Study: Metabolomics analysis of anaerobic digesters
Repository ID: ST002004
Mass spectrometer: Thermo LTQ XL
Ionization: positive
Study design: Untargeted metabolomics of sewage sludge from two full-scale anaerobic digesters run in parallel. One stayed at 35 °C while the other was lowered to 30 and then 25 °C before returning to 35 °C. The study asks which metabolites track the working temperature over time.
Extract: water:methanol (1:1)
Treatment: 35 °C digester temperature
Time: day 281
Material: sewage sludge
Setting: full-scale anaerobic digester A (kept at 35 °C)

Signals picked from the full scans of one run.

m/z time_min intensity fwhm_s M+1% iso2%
244.954 10.86 1.2e5 47 - -
508.989 10.86 3.1e4 19 - -
413.082 10.86 2.1e4 7 - -
371.080 10.86 1.8e4 11 - -
260.928 10.86 1.7e4 14 - -
147.022 10.86 1.6e4 14 - -
107.966 10.86 1.6e4 14 - -
156.042 10.87 2.6e4 45 - -
432.980 10.87 1.4e4 10 - -
330.061 10.87 1.4e4 8 - -
410.929 10.89 6.8e4 9 - -
331.081 10.89 5.3e4 16 - -
414.078 10.89 2.0e4 10 - -
392.096 10.89 1.7e4 10 - -
443.628 10.89 1.7e4 4 - -
269.126 10.89 1.4e4 13 - -
164.920 10.90 2.2e5 12 - -
246.923 10.90 1.5e5 14 - -
328.926 10.90 9.8e4 14 - -
186.999 10.90 8.7e4 15 - -
140.068 10.90 6.9e4 23 - -
492.932 10.90 3.0e4 12 - -
65.012 10.90 2.6e4 23 - -
453.082 10.90 2.1e4 12 - -
142.938 10.92 2.7e5 14 - -
88.075 10.92 3.9e4 13 - -
530.981 10.92 1.4e4 8 - -
325.072 10.93 4.4e4 10 - -
262.897 10.93 2.2e4 12 - -
268.993 10.95 5.8e4 8 - -
180.894 10.95 2.3e4 17 - -
80.948 10.96 1.3e5 31 - -
82.026 10.96 8.2e4 17 - -
62.060 10.96 2.1e4 9 - -
134.117 10.96 1.9e4 21 - -
186.976 10.96 1.8e4 7 - -
162.950 10.97 5.2e4 45 - -
246.951 10.97 3.4e4 15 - -
326.067 10.97 3.3e4 24 - -
658.091 10.97 2.5e4 24 - -
104.981 10.97 2.2e4 10 - -
105.010 10.97 1.6e4 8 - -
186.992 10.99 1.4e5 10 - -
122.964 10.99 2.3e4 13 - -
258.131 11.00 7.8e4 9 - -
450.651 11.00 3.8e4 9 - -
451.149 11.00 3.6e4 12 46 -
288.118 11.00 1.4e4 8 - -
366.054 11.00 1.4e4 3 - -
60.044 11.02 2.9e5 3 - -
434.008 11.02 2.9e4 15 - -
344.900 11.02 1.9e4 10 - -
268.103 11.02 1.4e4 11 - -
64.016 11.03 9.1e4 10 - -
374.963 11.03 3.6e4 30 - -
452.634 11.03 3.0e4 19 - -
308.086 11.03 2.2e4 9 - -
164.947 11.03 1.9e4 22 - -
268.992 11.05 4.0e4 13 - -
576.086 11.05 3.6e4 39 - -
62.981 11.05 2.9e4 50 - -
158.912 11.05 1.8e4 18 - -
274.105 11.05 1.2e4 11 - -
426.988 11.06 3.7e4 57 - -
287.117 11.08 8.7e4 19 - -
164.920 11.09 1.1e5 9 - -
64.019 11.09 1.9e4 10 - -
64.020 11.09 1.8e4 16 - -
392.095 11.09 1.8e4 23 - -
390.099 11.11 2.2e5 40 - -
106.971 11.11 2.6e4 3 - -
453.136 11.11 2.5e4 18 - -
471.611 11.11 1.8e4 10 - -
464.624 11.11 1.3e4 13 - -
412.080 11.12 2.7e5 33 10 6
309.098 11.12 2.5e5 95 - -
494.083 11.12 1.2e5 37 18 -
344.984 11.12 8.8e4 66 - -
450.649 11.12 6.7e4 16 - -
128.953 11.12 5.4e4 38 - -
81.988 11.12 2.7e4 15 - -
219.018 11.12 1.8e4 10 - -
443.629 11.12 1.5e4 9 - -
186.976 11.13 2.2e4 14 - -
330.061 11.13 2.2e4 17 - -
483.622 11.15 5.4e4 7 - -
204.141 11.15 2.1e4 9 - -
453.634 11.15 1.8e4 12 - -
452.149 11.15 1.7e4 8 - -
386.073 11.15 1.3e4 9 - -
366.975 11.16 9.6e4 63 - -
597.173 11.16 2.5e4 24 - -
551.354 11.16 1.6e4 30 - -
308.103 11.18 2.8e4 9 - -
463.625 11.19 4.7e4 5 - -
594.203 11.19 3.2e4 14 - -
310.099 11.19 2.6e4 34 - -
451.649 11.19 2.5e4 11 - -
484.123 11.19 1.5e4 16 - -
269.007 11.19 1.5e4 6 - -
326.068 11.21 3.7e4 14 - -
120.101 11.21 1.8e4 7 - -
375.250 11.22 2.2e4 32 - -
121.974 11.22 1.9e4 45 - -
158.012 11.22 1.2e4 7 - -
262.981 11.24 1.0e5 69 - -
325.073 11.24 5.0e4 16 - -
187.000 11.24 3.5e4 10 - -
615.184 11.24 3.4e4 31 - -
595.197 11.24 2.3e4 19 - -
286.106 11.24 1.8e4 8 - -
268.978 11.24 1.5e4 11 - -
170.128 11.24 1.5e4 15 - -
310.092 11.25 1.5e5 46 - -
165.113 11.25 3.5e4 7 - -
428.054 11.25 3.2e4 27 - -
308.087 11.25 3.0e4 15 - -
371.079 11.25 2.1e4 26 - -
161.092 11.25 1.9e4 8 - -
107.966 11.25 1.3e4 18 - -
510.057 11.25 1.3e4 15 - -
121.969 11.25 1.1e4 12 - -
452.636 11.27 4.3e4 13 - -
419.276 11.27 3.3e4 35 - -
105.007 11.27 3.3e4 12 - -
286.108 11.27 2.8e4 11 - -
106.971 11.27 2.6e4 19 - -
104.984 11.27 2.1e4 14 - -
173.788 11.27 1.8e4 43 - -
106.086 11.27 1.5e4 18 - -
331.081 11.28 3.8e4 20 - -
325.072 11.30 5.4e4 5 - -
82.945 11.30 3.5e4 19 - -
60.044 11.31 3.9e5 18 - -
311.095 11.31 2.2e4 30 - -
464.125 11.31 2.2e4 6 - -
104.103 11.31 1.9e4 5 - -
287.116 11.32 1.4e5 16 - -
82.026 11.32 4.1e4 33 - -
104.110 11.32 1.6e4 19 - -
308.110 11.32 1.4e4 4 - -
368.051 11.32 1.3e4 14 - -
64.023 11.34 2.0e4 8 - -
539.255 11.34 1.6e4 5 - -
457.252 11.34 1.0e4 7 - -
458.635 11.35 1.9e4 6 - -
153.063 11.35 1.2e4 9 - -
104.137 11.35 1.1e4 13 - -
498.255 11.35 1.1e4 4 - -
186.921 11.35 8.1e3 8 - -
186.991 11.37 3.2e4 11 - -
419.278 11.37 2.4e4 20 - -
268.992 11.37 2.0e4 7 - -
594.204 11.38 2.7e4 13 - -
368.974 11.38 1.1e4 6 - -
386.073 11.40 1.6e4 11 - -
286.122 11.40 1.6e4 9 - -
308.933 11.40 1.2e4 11 - -
242.962 11.41 1.9e4 33 - -
175.701 11.41 9.5e3 14 - -
284.972 11.43 3.1e5 69 8 -
106.996 11.43 2.7e4 8 - -
78.955 11.43 1.7e4 5 - -
180.894 11.43 1.7e4 9 - -
240.109 11.43 1.3e4 21 - -
508.331 11.43 9.6e3 6 - -
199.039 11.44 1.5e4 11 - -
326.067 11.46 4.7e4 18 - -
391.103 11.46 1.9e4 7 - -
121.974 11.46 1.4e4 19 - -
435.250 11.47 1.4e4 10 - -
269.099 11.47 1.1e4 9 - -
366.054 11.49 2.8e4 61 - -
389.213 11.49 1.7e4 13 - -
388.036 11.49 1.2e4 29 - -
178.924 11.49 1.0e4 12 - -
308.089 11.51 2.7e4 5 - -
269.003 11.51 1.5e4 15 - -
201.026 11.51 1.4e4 18 - -
289.111 11.51 1.0e4 11 - -
186.992 11.53 4.5e4 10 - -
308.104 11.53 2.0e4 6 - -
104.988 11.54 4.1e4 6 - -
81.987 11.56 5.2e4 11 - -
204.967 11.56 3.4e4 36 - -
105.001 11.56 1.1e4 5 - -
270.093 11.56 9.0e3 7 - -
180.894 11.57 1.6e4 6 - -
148.060 11.59 2.3e4 19 - -
260.927 11.60 2.5e4 47 - -
269.101 11.60 1.2e4 6 - -
180.987 11.62 4.4e4 10 - -
222.152 11.62 1.1e4 5 - -
138.938 11.65 2.6e4 11 - -
105.110 11.66 4.0e4 11 - -
268.098 11.66 3.5e4 4 - -
216.063 11.68 1.7e4 10 - -
300.946 11.69 5.3e4 41 - -
308.088 11.69 2.6e4 9 - -
186.999 11.69 2.6e4 11 - -
